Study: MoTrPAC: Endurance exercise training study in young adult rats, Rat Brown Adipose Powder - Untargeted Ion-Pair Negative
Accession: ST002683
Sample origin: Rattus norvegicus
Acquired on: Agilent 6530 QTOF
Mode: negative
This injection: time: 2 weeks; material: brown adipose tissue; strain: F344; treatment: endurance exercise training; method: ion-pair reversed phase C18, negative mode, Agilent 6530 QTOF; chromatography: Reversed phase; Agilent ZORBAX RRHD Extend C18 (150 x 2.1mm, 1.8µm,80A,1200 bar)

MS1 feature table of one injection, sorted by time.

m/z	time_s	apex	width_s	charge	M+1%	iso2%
529.927	347	2.5e3	7	-	-	-
343.092	347	2.3e3	4	-	-	-
251.975	348	4.2e3	11	-	-	-
347.946	348	2.8e3	12	-	-	-
316.980	348	2.5e3	9	-	-	-
398.981	348	2.4e3	9	-	-	-
365.919	349	5.0e3	11	-	-	-
263.994	349	3.5e3	12	-	-	-
367.917	349	2.6e3	10	-	-	-
103.921	350	3.4e3	7	-	-	-
130.945	351	9.5e3	19	-	-	-
321.963	351	3.3e3	6	-	-	-
391.970	351	2.2e3	7	-	-	-
234.977	352	6.4e3	11	-	-	-
228.947	352	3.1e3	6	-	-	-
453.970	352	2.3e3	10	-	-	-
308.100	353	1.0e4	7	1	20	-
500.127	353	3.7e3	5	-	-	-
554.150	354	1.1e4	5	-	-	-
437.071	354	9.6e3	5	-	-	-
102.977	354	9.1e3	6	-	-	-
327.048	354	6.6e3	5	-	-	-
591.178	354	4.0e3	4	-	-	-
362.292	354	2.9e3	7	-	-	-
459.053	354	2.6e3	4	-	-	-
465.971	355	1.0e4	5	-	-	-
185.014	355	5.9e3	5	-	-	-
455.081	355	5.3e3	5	-	-	-
483.980	355	5.0e3	5	-	-	-
611.052	355	3.6e3	3	-	-	-
129.021	356	1.2e4	8	1	8	-
316.036	356	1.1e4	5	1	18	-
87.011	356	1.1e4	9	-	-	-
447.960	356	9.1e3	4	-	-	-
462.980	356	8.5e3	3	-	-	-
759.724	356	7.4e3	4	-	-	-
560.957	356	5.9e3	5	-	-	-
401.058	356	5.8e3	8	-	-	-
365.003	356	4.9e3	3	-	-	-
196.896	356	4.5e3	9	-	-	-
406.076	356	4.1e3	7	-	-	-
674.898	356	3.9e3	3	-	-	-
772.875	356	3.8e3	3	-	-	-
383.048	356	3.8e3	10	-	-	-
103.006	356	3.5e3	4	-	-	-
419.069	356	3.4e3	8	-	-	-
888.630	357	9.5e3	3	-	-	-
163.027	357	9.2e3	6	-	-	-
680.045	357	7.4e3	5	1	20	-
790.653	357	6.8e3	4	-	-	-
57.037	357	4.8e3	6	-	-	-
857.700	357	4.4e3	4	-	-	-
288.999	357	4.2e3	5	-	-	-
396.002	357	2.8e3	5	-	-	-
484.092	357	2.3e3	6	-	-	-
101.026	358	6.0e3	6	-	-	-
285.024	358	5.8e3	4	-	-	-
544.799	358	4.7e3	5	-	-	-
383.000	358	2.3e3	6	-	-	-
428.849	359	8.2e3	10	-	-	-
618.162	359	7.4e3	4	-	-	-
446.822	359	7.1e3	6	-	-	-
716.140	359	6.0e3	4	-	-	-
510.860	359	4.9e3	5	-	-	-
119.036	359	4.0e3	10	-	-	-
642.774	359	2.8e3	5	-	-	-
842.737	360	8.7e3	6	-	-	-
728.795	360	5.9e3	4	-	-	-
762.733	360	5.8e3	5	-	-	-
322.828	360	4.7e3	4	-	-	-
664.756	360	3.9e3	5	-	-	-
836.098	360	3.8e3	5	-	-	-
800.003	360	3.7e3	8	-	-	-
764.729	360	3.3e3	5	-	-	-
448.818	360	3.3e3	6	-	-	-
346.298	360	3.2e3	5	-	-	-
860.709	360	3.0e3	5	-	-	-
980.666	360	2.7e3	6	-	-	-
1017.962	360	2.5e3	4	-	-	-
956.678	360	2.4e3	8	-	-	-
1054.032	360	2.3e3	4	-	-	-
336.887	361	4.9e3	9	-	-	-
388.065	361	4.4e3	5	-	-	-
962.695	361	3.7e3	8	-	-	-
290.088	361	3.5e3	5	-	-	-
882.692	361	3.3e3	6	-	-	-
848.753	361	3.0e3	5	-	-	-
750.777	362	6.1e3	6	-	-	-
864.720	362	5.4e3	6	-	-	-
611.145	362	4.6e3	22	-	-	-
434.864	363	9.8e3	8	-	-	-
456.011	363	9.6e3	14	1	33	77
132.901	363	9.1e3	14	-	-	-
646.783	363	7.1e3	9	-	-	-
652.799	363	6.8e3	6	-	-	-
99.926	363	4.5e3	15	-	-	-
548.807	363	3.5e3	10	-	-	-
766.742	363	3.0e3	9	-	-	-
554.823	363	2.7e3	6	-	-	-
137.892	364	6.0e3	15	-	-	-
